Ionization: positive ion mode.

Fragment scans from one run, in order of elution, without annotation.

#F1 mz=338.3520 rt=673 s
- 69.0749  0.50
- 70.0747  0.25
- 71.0906  0.24
- 79.0584  0.57
- 81.0730  0.77
- 83.0487  0.25
- 83.0897  0.90
- 86.0652  0.20
- 91.0577  0.49
- 93.0729  1.00
- 95.0883  0.74
- 97.0683  0.50
- 97.1052  0.82
- 107.0876  0.32
- 109.1063  0.31
- 114.1002  0.37
- 121.1089  0.75
- 254.2891  0.33

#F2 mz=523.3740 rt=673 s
- 95.0888  0.05
- 97.1073  0.08
- 133.1103  0.09
- 178.1299  0.05
- 182.1650  0.05
- 198.1049  0.10
- 210.0787  0.05
- 211.0997  0.10
- 238.2254  0.05
- 267.1331  0.09
- 271.2931  0.08
- 280.1590  0.05
- 298.3694  0.05
- 336.8876  0.10
- 354.0014  0.06
- 366.4235  0.06
- 379.1089  0.17
- 523.3782  1.00

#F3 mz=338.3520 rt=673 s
- 69.0742  0.62
- 79.0590  0.21
- 81.0744  0.49
- 83.0557  0.17
- 83.0907  0.69
- 86.0653  0.17
- 91.0588  0.18
- 93.0752  0.94
- 95.0904  1.00
- 97.0701  0.40
- 97.1052  0.69
- 100.0787  0.19
- 107.0898  0.60
- 111.0850  0.56
- 114.1006  0.18
- 121.1048  0.46
- 125.1049  0.46
- 135.1218  0.56

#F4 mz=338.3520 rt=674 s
- 69.0725  0.38
- 79.0563  0.34
- 81.0745  0.27
- 83.0897  0.48
- 86.0652  0.28
- 91.0589  0.48
- 93.0739  0.73
- 95.0901  1.00
- 96.0960  0.32
- 97.0686  0.50
- 97.1049  0.45
- 99.0888  0.29
- 100.0829  0.30
- 107.0776  0.28
- 107.0899  0.61
- 111.0846  0.70
- 121.1043  0.39
- 123.1235  0.28

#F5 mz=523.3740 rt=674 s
- 104.1198  0.05
- 123.1195  0.05
- 145.0356  0.08
- 160.9611  0.08
- 164.9897  0.08
- 182.0384  0.10
- 198.1421  0.08
- 211.1034  0.25
- 226.2232  0.06
- 238.1276  0.07
- 255.1606  0.06
- 268.1499  0.06
- 299.3579  0.08
- 300.1823  0.06
- 307.1022  0.07
- 313.2796  0.12
- 433.3300  0.07
- 523.3723  1.00

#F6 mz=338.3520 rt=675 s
- 67.0594  0.18
- 69.0763  0.30
- 79.0586  0.35
- 81.0739  0.40
- 83.0913  0.60
- 93.0734  1.00
- 95.0915  0.61
- 97.0694  0.42
- 97.1039  0.91
- 100.0808  0.40
- 107.0909  0.47
- 109.1062  0.31
- 111.0888  0.26
- 111.1227  0.31
- 114.0957  0.30
- 121.1059  0.20
- 123.1225  0.15
- 139.1137  0.19

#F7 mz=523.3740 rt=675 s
- 88.0790  0.12
- 95.0543  0.06
- 97.1053  0.19
- 102.0974  0.06
- 106.0657  0.07
- 139.1163  0.07
- 141.1150  0.06
- 163.0454  0.09
- 165.0759  0.06
- 177.0790  0.10
- 195.1035  0.05
- 211.1021  0.31
- 249.9882  0.05
- 270.3250  0.15
- 277.0720  0.11
- 313.2868  0.09
- 483.2842  0.09
- 523.3748  1.00

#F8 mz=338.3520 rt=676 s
- 69.0738  0.41
- 81.0746  1.00
- 83.0908  0.78
- 91.0592  0.42
- 93.0764  0.63
- 95.0892  0.81
- 97.0686  0.37
- 97.1052  0.62
- 100.0810  0.57
- 105.0757  0.21
- 107.0921  0.55
- 111.0823  0.34
- 111.1196  0.26
- 114.0936  0.23
- 121.1076  0.53
- 248.9929  0.48
- 265.0298  0.52
- 281.0595  0.73

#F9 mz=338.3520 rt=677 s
- 79.0592  0.73
- 81.0727  0.60
- 81.0799  0.31
- 83.0894  0.92
- 91.0556  0.35
- 93.0745  0.87
- 95.0899  0.83
- 97.0694  0.76
- 97.1060  0.82
- 100.0779  0.46
- 107.0875  0.78
- 109.1068  0.65
- 121.1082  0.40
- 135.1215  0.51
- 248.9983  0.65
- 265.0312  1.00
- 266.0325  0.48
- 281.0588  0.78

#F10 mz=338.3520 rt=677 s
- 69.0749  0.25
- 77.0428  0.20
- 79.0596  0.33
- 81.0748  0.61
- 83.0892  0.65
- 86.0647  0.22
- 91.0597  0.30
- 93.0731  0.36
- 95.0896  0.65
- 97.1046  0.21
- 100.0803  0.51
- 107.0902  0.32
- 109.1045  0.22
- 121.1067  0.41
- 135.1217  0.50
- 248.9989  1.00
- 265.0269  0.56
- 281.0629  0.35

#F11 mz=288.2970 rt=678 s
- 70.0693  0.29
- 85.1085  0.08
- 88.0805  1.00
- 91.0505  0.21
- 102.0954  0.16
- 106.0880  0.54
- 107.0958  0.11
- 138.9545  0.10
- 192.0916  0.09
- 205.0174  0.10
- 206.0199  0.18
- 218.9575  0.09
- 219.1196  0.14
- 248.9995  0.33
- 250.0027  0.35
- 250.9773  0.18
- 270.2817  0.11
- 288.2995  0.66

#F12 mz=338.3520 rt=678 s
- 67.0563  0.27
- 69.0731  0.52
- 77.0415  0.35
- 81.0733  0.62
- 83.0512  0.24
- 83.0891  1.00
- 91.0566  0.33
- 93.0743  0.52
- 95.0889  0.29
- 97.0696  0.55
- 100.0785  0.24
- 107.0883  0.33
- 109.1071  0.24
- 121.1044  0.35
- 249.9967  0.41
- 250.9771  0.28
- 265.0230  0.57
- 281.0656  0.24
